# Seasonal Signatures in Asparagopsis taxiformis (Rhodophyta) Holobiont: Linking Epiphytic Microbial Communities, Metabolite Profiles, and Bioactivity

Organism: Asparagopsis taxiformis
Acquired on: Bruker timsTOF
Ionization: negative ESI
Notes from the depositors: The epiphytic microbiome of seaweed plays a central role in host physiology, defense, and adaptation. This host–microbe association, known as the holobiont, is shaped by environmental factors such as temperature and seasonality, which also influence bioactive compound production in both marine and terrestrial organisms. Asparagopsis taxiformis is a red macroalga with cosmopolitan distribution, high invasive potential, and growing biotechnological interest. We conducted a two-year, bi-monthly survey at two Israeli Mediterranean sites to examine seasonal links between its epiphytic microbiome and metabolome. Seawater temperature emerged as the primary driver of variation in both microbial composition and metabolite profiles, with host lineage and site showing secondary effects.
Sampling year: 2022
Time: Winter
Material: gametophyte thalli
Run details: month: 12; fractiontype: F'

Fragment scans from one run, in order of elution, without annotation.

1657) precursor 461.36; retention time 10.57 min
- strong (>40%): 417.38, 461.36

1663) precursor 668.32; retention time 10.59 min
- strong (>40%): 126.88, 126.91, 430.26, 534.37

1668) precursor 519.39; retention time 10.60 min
- strong (>40%): 473.38
- medium (10-40%): 474.38
- weak (<10%): 170.04, 219.09, 461.36, 475.38

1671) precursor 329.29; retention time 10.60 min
- strong (>40%): 329.29
- weak (<10%): 221.15, 283.27, 307.27, 311.28, 313.26, 314.26

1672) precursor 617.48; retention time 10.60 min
- strong (>40%): 363.18, 531.37, 601.44, 602.45
- medium (10-40%): 364.18, 532.37, 533.37, 570.51, 603.45, 617.48
- weak (<10%): 461.57

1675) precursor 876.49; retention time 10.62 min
- strong (>40%): 126.91
- weak (<10%): 804.50

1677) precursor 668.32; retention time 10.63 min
- strong (>40%): 101.02, 299.05, 312.28, 467.24

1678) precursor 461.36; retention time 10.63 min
- strong (>40%): 115.00, 461.37

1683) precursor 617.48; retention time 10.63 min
- strong (>40%): 363.18, 531.37, 532.38, 601.45, 602.46
- medium (10-40%): 210.10, 364.18, 364.19, 365.19, 458.72, 533.38, 602.49, 603.45, 617.48, 617.50

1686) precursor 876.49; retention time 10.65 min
- strong (>40%): 126.91
- weak (<10%): 804.50

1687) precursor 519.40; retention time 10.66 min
- strong (>40%): 473.39
- medium (10-40%): 474.39
- weak (<10%): 423.43, 474.36, 475.39

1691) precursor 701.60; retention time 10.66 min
- strong (>40%): 641.57, 642.58
- medium (10-40%): 312.29, 643.57
- weak (<10%): 255.23, 313.29, 329.23, 370.99, 653.59, 701.55

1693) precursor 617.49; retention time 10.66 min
- strong (>40%): 363.18, 364.19, 531.37, 601.45, 602.45, 617.49
- medium (10-40%): 532.38, 533.38, 602.43, 603.44

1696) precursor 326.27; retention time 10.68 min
- strong (>40%): 282.28

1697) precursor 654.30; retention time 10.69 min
- strong (>40%): 112.99
- weak (<10%): 262.85

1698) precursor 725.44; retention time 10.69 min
- strong (>40%): 725.44
- medium (10-40%): 661.38, 725.41

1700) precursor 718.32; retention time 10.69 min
- strong (>40%): 312.29, 313.29
- medium (10-40%): 126.91

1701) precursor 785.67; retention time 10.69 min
- strong (>40%): 531.37, 785.67
- medium (10-40%): 126.90, 147.42, 311.30, 532.38, 769.61, 769.64

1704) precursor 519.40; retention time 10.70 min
- strong (>40%): 473.39
- medium (10-40%): 474.38
- weak (<10%): 126.91, 423.42, 459.33, 460.33, 475.38

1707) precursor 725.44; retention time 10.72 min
- strong (>40%): 725.44
- medium (10-40%): 121.02, 126.91, 204.06, 592.21, 629.35, 678.45

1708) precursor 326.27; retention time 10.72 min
- strong (>40%): 282.28

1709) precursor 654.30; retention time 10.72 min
- strong (>40%): 112.99
- medium (10-40%): 118.99, 162.98, 312.29
- weak (<10%): 113.99, 313.30, 652.60

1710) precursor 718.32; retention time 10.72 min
- strong (>40%): 312.29
- medium (10-40%): 132.05, 282.28, 313.29, 531.23

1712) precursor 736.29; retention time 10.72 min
- strong (>40%): 282.28
- medium (10-40%): 283.28, 326.27
- weak (<10%): 126.91, 266.29, 301.29, 327.27, 327.28, 328.28, 335.99, 344.28, 527.80, 677.44, 677.45

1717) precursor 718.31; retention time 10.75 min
- strong (>40%): 312.29
- medium (10-40%): 126.90, 313.29
- weak (<10%): 175.73, 284.30, 305.00

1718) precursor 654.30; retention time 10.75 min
- strong (>40%): 118.99, 162.98, 312.29
- medium (10-40%): 112.99, 313.29
- weak (<10%): 120.00, 135.01, 323.29, 512.29, 553.58

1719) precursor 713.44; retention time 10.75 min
- strong (>40%): 713.44
- medium (10-40%): 711.42
- weak (<10%): 126.91, 252.05, 311.07, 331.09, 363.12, 649.37, 649.39, 652.59, 679.40, 680.40

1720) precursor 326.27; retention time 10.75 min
- strong (>40%): 282.28

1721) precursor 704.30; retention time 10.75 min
- strong (>40%): 642.58, 643.58
- medium (10-40%): 126.90, 312.29, 641.57, 644.57
- weak (<10%): 314.29, 645.59

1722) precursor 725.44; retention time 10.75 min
- strong (>40%): 126.90, 234.04, 677.45, 725.44
- medium (10-40%): 116.93

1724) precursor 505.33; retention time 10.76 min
- strong (>40%): 459.33
- medium (10-40%): 460.33
- weak (<10%): 324.59

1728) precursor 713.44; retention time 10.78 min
- strong (>40%): 713.44
- weak (<10%): 299.07, 311.07, 326.09, 327.09, 331.10, 353.08, 363.12, 417.13, 621.68, 649.38, 650.39, 652.59, 669.61, 679.41, 681.42, 682.42, 711.42

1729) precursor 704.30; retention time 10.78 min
- strong (>40%): 642.58, 643.57
- medium (10-40%): 312.29, 641.57
- weak (<10%): 126.90, 167.04, 230.83, 644.56

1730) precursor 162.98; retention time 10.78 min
- strong (>40%): 135.95

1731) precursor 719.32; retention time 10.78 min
- strong (>40%): 312.29
- medium (10-40%): 313.29
- weak (<10%): 126.90, 230.91, 282.28, 506.52, 546.43

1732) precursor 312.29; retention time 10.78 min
- strong (>40%): 126.90, 312.30, 312.30

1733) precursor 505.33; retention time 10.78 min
- strong (>40%): 459.33
- medium (10-40%): 460.33

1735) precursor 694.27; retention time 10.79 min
- strong (>40%): 126.90, 218.83

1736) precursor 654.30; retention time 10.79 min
- strong (>40%): 162.98
- medium (10-40%): 118.99, 312.29
- weak (<10%): 112.99, 165.01, 195.03, 313.29, 534.30

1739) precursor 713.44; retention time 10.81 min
- strong (>40%): 713.44
- weak (<10%): 299.07, 311.07, 312.07, 331.09, 338.05, 353.08, 363.12, 417.13, 539.57, 649.38, 650.39, 681.41

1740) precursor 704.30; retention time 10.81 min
- strong (>40%): 642.57
- medium (10-40%): 312.29, 641.57, 643.58, 644.58
- weak (<10%): 578.27

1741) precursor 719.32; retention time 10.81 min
- strong (>40%): 312.29
- medium (10-40%): 313.30
- weak (<10%): 314.30, 578.26, 682.42

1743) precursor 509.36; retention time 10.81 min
- strong (>40%): 363.18

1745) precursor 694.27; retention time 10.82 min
- strong (>40%): 126.91, 174.84

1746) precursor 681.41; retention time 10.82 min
- strong (>40%): 681.41
- medium (10-40%): 126.91, 331.09, 605.40
- weak (<10%): 681.44

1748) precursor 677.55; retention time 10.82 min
- strong (>40%): 126.90, 677.45

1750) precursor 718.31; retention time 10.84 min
- strong (>40%): 312.29
- medium (10-40%): 313.29
- weak (<10%): 682.42

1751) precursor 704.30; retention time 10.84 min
- strong (>40%): 312.29, 642.57, 643.57
- medium (10-40%): 641.58, 644.59
- weak (<10%): 313.30, 409.01, 641.34, 644.57

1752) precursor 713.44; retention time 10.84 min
- strong (>40%): 713.44
- weak (<10%): 281.25, 299.07, 311.07, 312.08, 326.09, 329.17, 343.10, 353.08, 363.12, 386.11, 417.13, 649.38, 650.38, 681.41, 682.41, 713.35, 713.48

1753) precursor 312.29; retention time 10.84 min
- strong (>40%): 312.29
- medium (10-40%): 126.90, 172.84, 264.26, 266.29, 267.29

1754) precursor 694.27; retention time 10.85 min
- strong (>40%): 339.33, 694.41

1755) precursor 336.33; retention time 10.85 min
- strong (>40%): 336.33
- weak (<10%): 126.90, 336.15

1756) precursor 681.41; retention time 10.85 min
- strong (>40%): 681.41
- medium (10-40%): 386.11
- weak (<10%): 126.90, 679.39

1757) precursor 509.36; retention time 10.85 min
- strong (>40%): 363.19

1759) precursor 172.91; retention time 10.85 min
- strong (>40%): 136.94, 154.95

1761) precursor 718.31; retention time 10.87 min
- strong (>40%): 312.29
- medium (10-40%): 313.29

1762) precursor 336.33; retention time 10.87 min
- strong (>40%): 336.33
- weak (<10%): 280.41, 336.30

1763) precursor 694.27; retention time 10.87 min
- strong (>40%): 126.90, 694.40, 694.42
- medium (10-40%): 218.83, 678.43

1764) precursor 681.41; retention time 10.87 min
- strong (>40%): 681.41
- medium (10-40%): 126.90
- weak (<10%): 174.84, 312.29, 331.10, 353.07, 458.29, 533.35, 679.45

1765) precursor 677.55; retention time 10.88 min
- strong (>40%): 126.91, 677.39, 677.45

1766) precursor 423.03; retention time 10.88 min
- strong (>40%): 365.17, 423.42

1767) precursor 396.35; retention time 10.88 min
- strong (>40%): 336.33

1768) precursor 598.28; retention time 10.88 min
- strong (>40%): 533.35
- medium (10-40%): 126.90, 534.35, 535.35
- weak (<10%): 536.35

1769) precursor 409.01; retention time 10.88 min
- strong (>40%): 389.25, 409.31

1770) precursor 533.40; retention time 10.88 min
- strong (>40%): 473.38, 474.39
- medium (10-40%): 475.39, 533.35
- weak (<10%): 126.91, 457.36

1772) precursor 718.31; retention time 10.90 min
- strong (>40%): 312.29
- medium (10-40%): 313.29

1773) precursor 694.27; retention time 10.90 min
- strong (>40%): 694.41
- medium (10-40%): 126.91, 306.06, 327.06

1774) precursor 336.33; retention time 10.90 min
- strong (>40%): 336.33

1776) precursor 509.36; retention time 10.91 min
- strong (>40%): 509.25

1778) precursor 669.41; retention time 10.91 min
- strong (>40%): 669.41
- medium (10-40%): 116.93, 216.83, 299.20, 329.09, 533.35, 533.36, 637.39, 638.38

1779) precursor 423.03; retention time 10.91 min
- strong (>40%): 423.42
- medium (10-40%): 360.24

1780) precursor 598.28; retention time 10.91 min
- strong (>40%): 533.35, 534.36
- medium (10-40%): 535.36
- weak (<10%): 126.91, 282.98, 299.20, 536.36, 578.27

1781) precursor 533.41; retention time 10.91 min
- strong (>40%): 473.38
- medium (10-40%): 474.39
- weak (<10%): 126.91, 475.39, 533.35

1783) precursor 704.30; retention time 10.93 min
- strong (>40%): 312.29, 641.57, 642.58
- medium (10-40%): 137.31, 215.14, 227.20, 227.41, 273.14, 283.25, 313.30, 425.26, 578.28, 641.53, 641.71, 642.65, 643.57, 644.57, 666.61
